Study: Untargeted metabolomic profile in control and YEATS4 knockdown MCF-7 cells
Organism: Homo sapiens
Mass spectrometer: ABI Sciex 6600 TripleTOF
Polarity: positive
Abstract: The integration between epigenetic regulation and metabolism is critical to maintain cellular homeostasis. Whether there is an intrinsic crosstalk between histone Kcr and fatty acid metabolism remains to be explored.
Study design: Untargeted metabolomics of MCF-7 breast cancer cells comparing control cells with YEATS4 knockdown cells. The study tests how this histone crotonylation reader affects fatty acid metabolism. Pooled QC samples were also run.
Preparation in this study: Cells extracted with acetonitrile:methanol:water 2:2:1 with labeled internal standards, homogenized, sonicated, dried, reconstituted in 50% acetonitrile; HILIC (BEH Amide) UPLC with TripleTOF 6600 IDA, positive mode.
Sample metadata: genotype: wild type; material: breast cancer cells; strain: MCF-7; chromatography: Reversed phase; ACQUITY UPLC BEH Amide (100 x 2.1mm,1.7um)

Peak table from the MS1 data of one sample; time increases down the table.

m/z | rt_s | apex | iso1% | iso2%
520.351 | 113 | 2.4e3 | - | -
730.321 | 113 | 2.4e3 | - | -
368.435 | 113 | 1.7e3 | - | -
738.041 | 113 | 1.5e3 | - | -
521.480 | 113 | 1.2e3 | - | -
575.528 | 113 | 4.3e3 | - | -
710.505 | 113 | 2.7e3 | - | -
663.496 | 113 | 2.7e3 | - | -
339.304 | 113 | 2.6e3 | - | -
549.507 | 113 | 2.3e3 | 39 | -
548.497 | 113 | 2.2e3 | - | -
223.107 | 113 | 1.7e3 | - | -
252.118 | 113 | 1.6e3 | - | -
116.074 | 113 | 1.5e3 | - | -
797.581 | 113 | 1.4e3 | - | -
230.258 | 113 | 1.3e3 | - | -
714.537 | 114 | 8.6e3 | - | -
713.522 | 114 | 2.1e3 | - | -
378.202 | 114 | 2.0e3 | - | -
612.204 | 114 | 1.9e3 | 59 | 37
822.601 | 114 | 1.8e3 | 63 | -
313.285 | 114 | 1.5e3 | - | -
391.299 | 114 | 1.4e3 | - | -
825.616 | 114 | 1.4e3 | - | -
536.187 | 115 | 6.5e3 | - | -
274.285 | 115 | 4.3e3 | - | -
547.497 | 115 | 3.6e3 | - | -
538.186 | 115 | 2.3e3 | - | -
298.359 | 115 | 7.6e3 | - | -
274.282 | 115 | 5.3e3 | - | -
312.376 | 115 | 3.3e3 | - | -
576.527 | 115 | 2.1e3 | - | -
850.631 | 115 | 1.8e3 | - | -
376.269 | 115 | 1.5e3 | - | -
539.187 | 115 | 1.3e3 | - | -
608.409 | 115 | 1.3e3 | 49 | -
660.484 | 115 | 1.2e3 | - | -
698.502 | 116 | 3.9e3 | - | -
674.504 | 116 | 3.1e3 | 50 | -
157.082 | 116 | 2.5e3 | - | -
311.270 | 116 | 2.1e3 | - | -
824.614 | 116 | 2.0e3 | - | -
814.672 | 116 | 1.4e3 | - | -
144.085 | 116 | 1.3e3 | - | -
790.586 | 116 | 3.1e3 | 52 | -
664.517 | 117 | 7.4e3 | 43 | 11
284.341 | 117 | 7.2e3 | 19 | -
701.519 | 117 | 5.8e3 | - | -
662.501 | 117 | 5.4e3 | 41 | -
160.047 | 118 | 2.1e3 | - | -
539.298 | 118 | 1.5e3 | - | -
699.502 | 118 | 1.4e3 | - | -
167.087 | 118 | 3.9e3 | - | -
310.213 | 118 | 2.2e3 | - | -
340.273 | 118 | 1.8e3 | - | -
564.380 | 118 | 1.7e3 | - | -
789.651 | 118 | 1.5e3 | - | -
256.309 | 119 | 7.8e3 | 11 | -
648.485 | 119 | 2.1e3 | 52 | -
800.614 | 119 | 2.0e3 | - | -
336.187 | 120 | 3.8e3 | - | -
798.596 | 120 | 3.0e3 | 62 | -
83.062 | 120 | 2.6e3 | - | -
802.630 | 120 | 2.5e3 | 59 | -
173.077 | 120 | 1.8e3 | - | -
131.072 | 120 | 1.4e3 | - | -
316.297 | 120 | 1.3e3 | - | -
771.554 | 120 | 1.3e3 | - | -
111.058 | 120 | 1.2e4 | - | -
878.606 | 120 | 2.0e3 | 55 | -
112.053 | 120 | 1.9e3 | - | -
936.687 | 120 | 1.2e3 | 54 | -
908.655 | 121 | 7.1e3 | 56 | -
208.177 | 121 | 5.4e3 | - | -
81.047 | 121 | 4.5e3 | - | -
910.668 | 121 | 4.5e3 | 50 | -
912.688 | 121 | 4.1e3 | 48 | 32
82.054 | 121 | 2.4e3 | - | -
327.020 | 121 | 1.9e3 | - | -
493.313 | 121 | 1.5e3 | 41 | -
938.700 | 121 | 1.3e3 | 76 | -
244.200 | 122 | 1.0e4 | - | -
854.607 | 122 | 7.9e3 | 53 | -
132.048 | 122 | 2.1e3 | - | -
880.621 | 122 | 1.9e3 | 53 | -
359.249 | 122 | 1.7e3 | 26 | -
493.309 | 122 | 1.7e3 | 38 | -
511.323 | 122 | 1.4e3 | 35 | -
882.639 | 122 | 7.9e3 | 54 | -
856.618 | 122 | 7.0e3 | 45 | -
137.050 | 122 | 3.4e3 | - | -
857.620 | 122 | 3.2e3 | - | -
888.681 | 122 | 2.4e3 | 84 | -
852.589 | 122 | 2.2e3 | 69 | -
302.316 | 122 | 1.4e3 | - | -
858.635 | 123 | 3.8e3 | 60 | -
212.125 | 123 | 1.7e3 | - | -
251.087 | 123 | 1.5e3 | - | -
776.614 | 124 | 1.3e4 | 42 | -
774.597 | 124 | 7.1e3 | 46 | -
890.702 | 124 | 3.5e3 | 48 | 23
171.154 | 124 | 2.9e3 | - | -
107.052 | 124 | 2.6e3 | - | -
415.271 | 124 | 1.2e4 | 24 | 5
820.620 | 124 | 6.1e3 | 58 | -
822.636 | 124 | 5.6e3 | 46 | 28
818.606 | 124 | 5.5e3 | 53 | -
846.578 | 124 | 2.5e3 | 55 | -
304.312 | 124 | 2.3e3 | - | -
828.588 | 125 | 1.0e4 | 48 | -
848.652 | 125 | 4.0e3 | 49 | -
826.573 | 125 | 2.7e3 | 61 | -
844.559 | 125 | 1.9e3 | - | -
843.614 | 125 | 1.4e3 | - | -
802.570 | 126 | 1.2e4 | 51 | -
796.617 | 126 | 1.2e4 | 44 | -
139.102 | 126 | 2.0e3 | - | -
452.239 | 126 | 1.6e3 | 35 | -
816.592 | 126 | 1.5e3 | - | -
748.583 | 126 | 1.2e4 | 47 | -
814.666 | 126 | 5.5e3 | 51 | -
750.593 | 126 | 5.3e3 | 44 | -
798.629 | 126 | 4.7e3 | 48 | -
244.200 | 127 | 7.6e3 | 21 | -
800.647 | 127 | 3.6e3 | - | -
99.057 | 127 | 1.6e3 | - | -
342.313 | 127 | 1.3e3 | - | -
318.312 | 127 | 6.6e3 | 26 | -
676.481 | 127 | 4.2e3 | 42 | -
625.542 | 127 | 3.3e3 | 55 | -
722.562 | 127 | 2.7e3 | - | -
796.559 | 128 | 6.4e3 | 48 | -
756.274 | 128 | 2.8e3 | - | -
623.527 | 128 | 2.3e3 | 52 | -
398.777 | 128 | 1.4e3 | 42 | -
736.524 | 129 | 1.3e4 | 60 | -
160.080 | 129 | 2.6e3 | - | -
597.510 | 129 | 2.3e3 | - | -
212.127 | 129 | 2.2e3 | - | -
765.067 | 129 | 1.9e3 | - | -
177.107 | 129 | 1.7e3 | - | -
384.763 | 129 | 1.3e3 | - | -
599.526 | 129 | 1.3e3 | - | -
770.542 | 130 | 6.8e3 | 71 | -
730.331 | 130 | 5.3e3 | - | -
320.307 | 130 | 3.5e3 | - | -
751.047 | 130 | 2.8e3 | - | -
298.358 | 130 | 2.7e3 | 31 | -
752.061 | 130 | 1.9e3 | - | -
200.245 | 130 | 1.7e3 | - | -
742.569 | 131 | 1.2e4 | 65 | -
712.519 | 131 | 5.9e3 | 37 | -
650.466 | 131 | 5.1e3 | 42 | -
728.324 | 131 | 4.0e3 | 46 | -
738.042 | 131 | 3.8e3 | 22 | -
256.311 | 131 | 3.0e3 | - | -
385.770 | 131 | 2.1e3 | 46 | -
649.452 | 131 | 1.9e3 | - | -
801.576 | 131 | 1.8e3 | - | -
83.012 | 131 | 2.9e3 | - | -
603.559 | 131 | 1.7e3 | - | -
316.297 | 131 | 1.5e3 | - | -
803.582 | 131 | 1.4e3 | - | -
211.127 | 132 | 1.0e4 | - | -
822.596 | 132 | 1.6e3 | - | -
663.482 | 132 | 1.4e3 | - | -
748.579 | 133 | 6.2e3 | 50 | -
722.565 | 133 | 5.3e3 | 54 | -
575.526 | 133 | 4.9e3 | 56 | 23
724.521 | 133 | 4.5e3 | 40 | -
648.451 | 133 | 4.2e3 | - | -
557.312 | 133 | 3.0e3 | - | -
371.752 | 133 | 3.0e3 | - | -
611.211 | 133 | 2.9e3 | - | -
824.609 | 133 | 2.7e3 | 52 | -
301.152 | 133 | 2.5e3 | - | -
636.455 | 133 | 1.9e3 | - | -
284.344 | 133 | 1.8e3 | - | -
812.529 | 133 | 1.7e3 | 73 | -
329.017 | 133 | 1.5e3 | - | -
758.252 | 133 | 1.5e3 | - | -
818.631 | 133 | 1.3e3 | - | -
660.457 | 133 | 1.3e3 | - | -
419.332 | 133 | 1.3e3 | - | -
827.486 | 133 | 1.3e3 | - | -
852.647 | 133 | 1.3e3 | - | -
385.288 | 133 | 8.0e3 | - | -
132.084 | 133 | 5.5e3 | - | -
710.503 | 133 | 5.3e3 | 34 | -
547.494 | 133 | 5.2e3 | 51 | -
256.309 | 133 | 3.9e3 | - | -
510.470 | 133 | 3.2e3 | 42 | -
309.139 | 133 | 3.1e3 | - | -
371.330 | 133 | 2.7e3 | 33 | -
118.068 | 133 | 2.4e3 | - | -
221.100 | 133 | 2.4e3 | - | -
686.501 | 133 | 2.1e3 | - | -
265.016 | 133 | 1.4e3 | - | -
134.062 | 133 | 1.4e3 | - | -
358.743 | 133 | 1.3e3 | - | -
